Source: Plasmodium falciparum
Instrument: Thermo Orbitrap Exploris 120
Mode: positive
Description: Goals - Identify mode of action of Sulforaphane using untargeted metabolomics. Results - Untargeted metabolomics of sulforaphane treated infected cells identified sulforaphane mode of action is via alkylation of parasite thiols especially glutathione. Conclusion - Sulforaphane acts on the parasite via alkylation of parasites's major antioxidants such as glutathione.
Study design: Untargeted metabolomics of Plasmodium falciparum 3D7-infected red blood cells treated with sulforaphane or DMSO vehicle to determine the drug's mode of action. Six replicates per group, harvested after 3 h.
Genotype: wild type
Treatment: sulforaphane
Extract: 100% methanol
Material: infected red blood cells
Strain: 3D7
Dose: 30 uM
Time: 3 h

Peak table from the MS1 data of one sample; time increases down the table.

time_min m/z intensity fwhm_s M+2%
1.27 144.982 1.8e6 6 -
1.27 75.613 1.0e6 39 -
1.32 171.113 1.4e6 7 -
1.43 144.982 1.7e6 11 -
1.43 117.139 8.4e5 30 -
1.44 81.045 2.2e6 36 -
1.44 340.246 5.1e5 30 -
1.44 227.168 4.0e5 16 -
1.44 679.481 2.7e5 8 -
1.47 315.300 3.0e5 50 -
1.52 74.096 6.3e5 7 -
1.55 227.169 2.9e5 8 -
1.56 340.246 4.1e5 9 -
1.56 227.169 3.1e5 26 -
1.58 171.113 1.4e6 13 -
1.58 75.613 1.0e6 13 -
1.58 348.257 2.3e5 21 -
1.59 88.076 9.1e5 38 -
1.69 340.249 4.3e5 9 -
1.69 679.481 3.4e5 27 -
1.72 349.265 3.2e5 24 -
1.78 209.165 5.1e5 70 -
1.79 679.473 3.5e5 42 -
1.81 144.982 1.9e6 21 -
1.81 90.091 1.7e6 46 -
1.81 171.113 1.7e6 15 -
1.81 75.613 9.5e5 17 -
1.81 74.096 7.1e5 15 -
1.81 72.081 7.0e5 22 -
1.81 340.246 5.4e5 32 -
1.81 100.112 5.4e5 80 -
1.81 227.168 4.4e5 12 -
1.81 453.376 2.5e5 63 -
1.82 118.086 7.1e5 72 -
1.82 679.542 2.4e5 33 -
1.85 81.045 2.2e6 14 -
1.85 166.089 3.6e5 100 -
1.87 74.096 6.2e5 5 -
1.90 144.982 2.0e6 24 -
1.90 227.169 3.0e5 5 -
1.91 227.168 3.1e5 31 -
1.91 340.748 2.3e5 27 -
1.95 202.078 1.5e6 28 -
1.96 72.081 7.7e5 27 -
1.99 74.096 6.1e5 26 -
2.01 171.113 1.6e6 12 -
2.02 81.045 2.1e6 12 -
2.02 145.097 4.0e5 113 -
2.04 462.349 3.3e5 55 -
2.10 117.139 1.1e6 41 -
2.11 171.113 1.7e6 13 -
2.11 389.812 3.4e5 49 -
2.13 95.060 4.8e5 89 -
2.19 112.087 6.1e5 89 -
2.22 365.207 3.6e5 101 -
2.22 348.773 3.6e5 49 -
2.22 896.770 3.2e5 14 -
2.22 313.176 2.7e5 18 -
2.24 75.613 1.1e6 31 -
2.24 902.817 7.6e5 15 -
2.24 850.786 6.0e5 15 19
2.24 848.770 5.3e5 15 -
2.24 873.774 3.3e5 10 -
2.24 922.787 2.3e5 5 -
2.28 85.285 6.9e5 5 -
2.28 804.576 3.0e5 8 -
2.28 926.816 2.6e5 9 -
2.28 846.754 2.4e5 9 -
2.30 773.534 2.4e6 9 -
2.30 625.519 2.2e6 11 -
2.30 771.518 1.6e6 10 -
2.30 597.488 1.2e6 10 -
2.30 748.521 1.1e6 9 -
2.30 779.563 1.0e6 10 -
2.30 769.570 7.1e5 7 -
2.30 802.560 6.1e5 10 -
2.30 872.770 5.4e5 16 -
2.30 899.789 4.3e5 16 -
2.30 849.774 3.3e5 13 -
2.30 770.505 3.3e5 7 -
2.30 564.507 2.6e5 5 -
2.30 654.554 2.3e5 7 -
2.30 801.548 2.3e5 8 -
2.31 738.528 1.6e6 9 -
2.31 752.544 1.4e6 9 -
2.31 797.533 1.1e6 10 -
2.31 745.502 6.4e5 10 -
2.31 628.539 6.2e5 9 -
2.31 90.507 5.4e5 8 -
2.31 795.518 4.7e5 9 -
2.31 799.550 3.9e5 9 -
2.31 679.481 3.4e5 12 -
2.31 823.549 2.7e5 8 -
2.31 550.491 2.5e5 6 -
2.31 806.591 2.4e5 7 -
2.31 90.619 2.2e5 6 -
2.33 828.576 2.4e5 8 -
2.34 747.518 1.9e6 9 -
2.34 85.174 1.7e6 7 -
2.34 88.065 1.7e6 9 -
2.34 780.575 1.6e6 9 -
2.34 87.841 1.5e6 10 -
2.34 573.488 1.4e6 10 -
2.34 774.536 1.1e6 9 -
2.34 87.617 1.0e6 11 -
2.34 623.504 9.0e5 9 -
2.34 88.176 8.3e5 9 -
2.34 84.950 8.2e5 9 -
2.34 85.285 8.1e5 5 -
2.34 651.535 7.6e5 9 -
2.34 769.502 6.2e5 9 -
2.34 87.952 6.2e5 9 -
2.34 800.545 6.1e5 9 -
2.34 589.519 5.8e5 9 -
2.34 563.504 5.7e5 9 -
2.34 598.492 4.7e5 8 -
2.34 87.728 4.6e5 6 -
2.34 653.552 4.0e5 8 -
2.34 87.393 3.5e5 8 -
2.34 85.061 3.4e5 7 -
2.34 84.726 3.3e5 7 -
2.34 88.289 3.0e5 8 -
2.34 868.591 2.9e5 5 -
2.34 897.774 2.5e5 12 -
2.34 929.594 2.4e5 7 -
2.36 627.536 1.2e6 11 -
2.36 626.523 1.1e6 11 -
2.36 808.513 9.9e5 10 -
2.36 852.559 8.2e5 10 -
2.36 549.488 7.5e5 9 -
2.36 591.535 6.9e5 11 -
2.36 834.528 6.2e5 13 -
2.36 90.283 5.8e5 9 -
2.36 369.352 4.2e5 9 -
2.36 679.473 3.8e5 15 -
2.36 1030.805 3.6e5 5 -
2.36 629.551 3.0e5 9 -
2.36 1002.773 2.7e5 5 -
2.36 758.498 2.4e5 5 -
2.37 784.513 1.5e6 14 -
2.37 902.576 1.5e6 11 -
2.37 876.560 8.2e5 10 -
2.37 865.580 8.2e5 11 -
2.37 339.289 4.8e5 8 -
2.37 861.549 3.1e5 7 -
2.39 81.045 2.2e6 86 -
2.39 878.575 1.6e6 12 -
2.39 904.591 1.5e6 14 -
2.39 87.177 1.2e6 4 -
2.39 930.607 8.1e5 11 -
2.39 863.565 6.4e5 9 -
2.39 630.509 6.1e5 6 -
2.39 631.513 4.1e5 5 -
2.39 702.214 3.9e5 5 -
2.39 628.195 3.4e5 4 -
2.39 648.520 3.1e5 5 -
2.39 383.331 2.9e5 7 -
2.40 682.541 7.3e5 6 -
2.40 613.560 5.8e5 5 -
2.40 611.544 5.6e5 7 -
2.40 809.517 5.3e5 9 -
2.40 650.536 4.3e5 4 -
2.42 654.332 2.1e6 12 -
2.42 684.557 1.4e6 18 -
2.42 654.509 7.2e5 6 -
2.42 663.576 5.4e5 8 -
2.42 419.316 3.4e5 5 -
2.43 447.384 1.1e6 11 -
2.43 608.525 9.8e5 10 -
2.43 657.529 7.1e5 6 -
2.43 463.378 4.4e5 5 -
2.45 778.539 1.7e6 17 -
2.45 830.570 1.3e6 13 -
2.45 824.581 1.1e6 6 -
2.45 800.580 8.0e5 9 -
2.45 693.526 6.0e5 6 -
2.46 391.284 2.1e6 29 -
2.46 86.729 1.9e6 16 -
2.46 84.062 1.9e6 29 -
2.46 87.064 1.8e6 32 -
2.46 686.573 1.5e6 25 -
2.46 429.373 1.4e6 15 -
2.46 538.520 1.3e6 22 -
2.46 798.565 1.2e6 14 -
2.46 760.513 1.2e6 24 -
2.46 89.620 1.1e6 15 -
2.46 774.564 9.7e5 11 -
2.46 86.840 7.2e5 7 -
2.48 793.558 1.1e6 55 -
2.48 749.360 9.4e5 6 -
2.48 618.792 8.7e5 4 -
2.48 820.584 7.7e5 11 -
2.48 84.174 7.3e5 13 -
2.48 702.564 6.2e5 5 -
2.49 502.317 1.2e6 15 -
2.49 779.542 9.9e5 10 -
2.49 824.264 9.4e5 6 -
2.49 691.511 8.7e5 9 -
2.49 648.629 7.4e5 5 -
2.49 203.081 6.2e5 9 -
